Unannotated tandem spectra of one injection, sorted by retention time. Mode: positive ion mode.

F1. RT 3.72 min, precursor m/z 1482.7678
mz,intensity
213.1631,2
245.1532,2
319.2421,2
337.2521,4
355.2636,100
356.2670,15
373.2742,88
374.2776,14
391.2862,4
408.3115,15
409.3147,3
426.3216,2

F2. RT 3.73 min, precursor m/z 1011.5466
mz,intensity
159.1168,4
213.1644,3
241.1950,3
245.1536,3
313.2157,2
319.2419,3
337.2533,5
355.2635,100
356.2667,21
373.2740,91
374.2773,20
391.2857,5
408.3110,19
409.3130,5
426.3216,3
506.2793,3

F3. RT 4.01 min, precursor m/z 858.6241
mz,intensity
353.2475,7
371.2585,6
389.2690,7
407.2793,6
451.2428,24
452.2504,8
452.3374,100
453.3402,24
492.4038,8

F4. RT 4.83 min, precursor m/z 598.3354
mz,intensity
146.0601,14
159.1165,3
162.0550,100
163.0587,9
174.0553,4
190.0499,44
191.0532,5
192.0655,7
208.0605,97
209.0637,9
355.2633,26
356.2667,6

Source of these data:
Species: Mus musculus
Mass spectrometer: Q Exactive
Study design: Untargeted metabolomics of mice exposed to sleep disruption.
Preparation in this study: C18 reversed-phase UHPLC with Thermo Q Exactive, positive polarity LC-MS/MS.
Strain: C57BL/6N
Treatment: sleep disruption (group not specified)
Method: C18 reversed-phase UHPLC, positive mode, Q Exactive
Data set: ONR MouseStudy
